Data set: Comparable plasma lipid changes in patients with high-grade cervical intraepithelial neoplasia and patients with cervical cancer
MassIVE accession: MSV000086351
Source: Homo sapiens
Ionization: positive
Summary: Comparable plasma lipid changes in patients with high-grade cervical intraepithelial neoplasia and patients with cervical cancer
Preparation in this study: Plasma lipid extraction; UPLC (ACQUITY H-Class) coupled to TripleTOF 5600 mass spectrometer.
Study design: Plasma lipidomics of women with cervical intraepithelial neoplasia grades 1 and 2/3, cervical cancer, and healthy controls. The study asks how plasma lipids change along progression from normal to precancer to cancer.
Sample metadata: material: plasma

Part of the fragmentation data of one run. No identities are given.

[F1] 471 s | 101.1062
data = {55.052: 5, 55.056: 5, 59.031: 5, 59.060: 33, 59.064: 28, 59.071: 11, 59.081: 5, 60.931: 5, 69.033: 5, 82.996: 11, 83.052: 5, 83.087: 11, 101.102: 33, 101.107: 100}

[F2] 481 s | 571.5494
data = {571.410: 17, 571.420: 17, 571.427: 22, 571.434: 25, 571.441: 28, 571.451: 25, 571.468: 19, 571.478: 11, 571.532: 49, 571.549: 94, 571.555: 100, 571.569: 36, 571.920: 11, 571.934: 28}

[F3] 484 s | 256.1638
data = {133.081: 15, 177.123: 10, 196.918: 15, 239.148: 100, 239.152: 50, 239.159: 20, 256.162: 25, 256.166: 30}

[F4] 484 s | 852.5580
data = {570.525: 2, 794.547: 7, 852.552: 62, 852.560: 100, 852.568: 67}

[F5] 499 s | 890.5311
data = {832.570: 29, 832.578: 49, 832.591: 40, 890.531: 100, 890.543: 65}

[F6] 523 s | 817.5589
data = {806.545: 41, 806.557: 54, 806.565: 50, 806.577: 68, 807.544: 41, 807.556: 74, 807.568: 64, 807.581: 45, 817.553: 100, 817.569: 64}

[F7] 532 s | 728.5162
data = {706.523: 9, 711.580: 9, 728.515: 100}

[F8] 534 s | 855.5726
data = {578.511: 19, 578.518: 16, 578.525: 24, 578.539: 12, 838.523: 7, 838.547: 21, 838.568: 12, 838.576: 10, 855.567: 100, 855.579: 61}

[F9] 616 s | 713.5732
data = {570.540: 6, 571.546: 6, 572.540: 10, 572.550: 13, 572.563: 19, 713.567: 100, 713.579: 59}

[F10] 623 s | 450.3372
data = {58.890: 5, 59.063: 31, 60.058: 5, 60.064: 5, 60.071: 5, 161.131: 5, 179.153: 5, 197.162: 5, 221.101: 5, 276.808: 5, 287.032: 5, 349.128: 5, 450.338: 100}

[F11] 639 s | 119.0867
data = {60.049: 10, 60.058: 5, 72.087: 5, 79.056: 5, 87.092: 5, 91.050: 10, 91.053: 31, 91.055: 37, 91.059: 16, 93.111: 5, 100.971: 5, 102.092: 5, 119.087: 100}

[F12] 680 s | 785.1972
data = {184.071: 50, 761.571: 50, 761.649: 50, 768.484: 50, 768.546: 100, 783.147: 50, 783.526: 50}

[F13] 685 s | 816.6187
data = {758.593: 19, 788.595: 43, 788.607: 80, 788.623: 67, 816.610: 76, 816.622: 100}

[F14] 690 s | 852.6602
data = {184.069: 15, 794.569: 31, 794.593: 84, 794.601: 76, 852.653: 100}

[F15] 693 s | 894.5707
data = {619.637: 4, 894.559: 80, 894.572: 100}

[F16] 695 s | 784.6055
data = {184.073: 6, 784.595: 74, 784.602: 100}

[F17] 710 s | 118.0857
data = {58.065: 11, 59.075: 11, 72.086: 7, 86.093: 14, 86.096: 14, 86.101: 17, 101.118: 7, 118.083: 82, 118.086: 93, 118.089: 100}

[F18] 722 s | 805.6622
data = {746.576: 15, 747.588: 51, 747.595: 66, 747.611: 76, 747.626: 75, 747.642: 34, 805.651: 100, 805.663: 66}

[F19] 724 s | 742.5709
data = {355.951: 2, 720.600: 10, 740.253: 4, 742.561: 100, 742.577: 73}

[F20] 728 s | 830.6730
data = {772.593: 10, 772.601: 26, 772.617: 26, 772.625: 37, 772.633: 21, 830.661: 53, 830.673: 100, 830.681: 47}

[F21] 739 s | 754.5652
data = {57.038: 4, 613.550: 9, 754.557: 77, 754.565: 100}

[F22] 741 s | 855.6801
data = {796.616: 12, 797.601: 55, 797.621: 100, 797.633: 67, 797.641: 63, 797.653: 33, 797.661: 29, 855.674: 93}

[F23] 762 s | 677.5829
data = {59.063: 22, 59.070: 11, 104.113: 4, 241.101: 4, 529.901: 4, 558.448: 4, 571.248: 4, 573.936: 4, 589.087: 4, 592.893: 4, 618.020: 4, 619.387: 7, 677.573: 52, 677.584: 100}

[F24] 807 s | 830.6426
data = {545.242: 4, 830.642: 100, 830.654: 80}

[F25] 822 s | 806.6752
data = {748.612: 16, 748.631: 28, 773.636: 12, 806.673: 100, 806.685: 58}

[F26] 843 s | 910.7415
data = {852.644: 39, 852.665: 90, 852.677: 78, 852.685: 90, 852.710: 28, 910.729: 78, 910.737: 100, 910.750: 67}

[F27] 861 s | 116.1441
data = {74.098: 11, 116.144: 100}

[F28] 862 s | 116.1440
data = {72.083: 1, 74.097: 14, 74.099: 13, 116.143: 100}

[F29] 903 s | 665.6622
data = {629.630: 15, 647.636: 70, 647.643: 66, 647.651: 70, 647.658: 100, 647.668: 65, 647.676: 30, 665.655: 81}

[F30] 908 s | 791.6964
data = {519.445: 4, 548.486: 4, 791.691: 100, 791.699: 53}

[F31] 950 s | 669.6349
data = {369.342: 28, 369.347: 50, 369.353: 61, 370.342: 33, 370.353: 100, 370.358: 72, 669.635: 96, 669.642: 67}

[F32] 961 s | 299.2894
data = {181.024: 18, 240.983: 12, 241.031: 12, 241.040: 32, 241.046: 44, 267.263: 18, 281.219: 12, 281.235: 12, 282.279: 12, 299.287: 100}

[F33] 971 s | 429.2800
data = {59.061: 21, 173.025: 16, 429.275: 63, 429.284: 100}

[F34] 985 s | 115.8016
data = {72.082: 5, 74.098: 100}

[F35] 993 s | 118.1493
data = {58.065: 4, 72.081: 6, 76.075: 6, 86.092: 8, 86.096: 33, 86.101: 16, 101.115: 6, 101.118: 8, 101.122: 12, 101.125: 6, 118.147: 58, 118.152: 100}

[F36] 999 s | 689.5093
data = {689.190: 15, 689.391: 25, 689.424: 25, 689.465: 30, 689.487: 50, 689.498: 70, 689.506: 95, 689.517: 55, 689.524: 100, 689.532: 60, 689.539: 60, 689.546: 20, 689.587: 15, 689.617: 20, 689.799: 10, 689.840: 15, 689.973: 20}

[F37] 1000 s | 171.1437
data = {72.041: 9, 89.069: 9, 171.143: 100}

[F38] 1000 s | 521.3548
data = {179.028: 10, 463.154: 10, 463.270: 20, 463.288: 80, 463.300: 100, 463.310: 65, 463.316: 25, 521.347: 45, 521.360: 25}

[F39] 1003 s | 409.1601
data = {59.066: 8, 268.992: 8, 351.167: 8, 392.269: 8, 392.294: 12, 409.158: 100, 409.164: 71}

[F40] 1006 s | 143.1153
data = {57.081: 4, 84.080: 11, 84.084: 15, 101.036: 7, 101.104: 11, 101.110: 15, 143.117: 100}
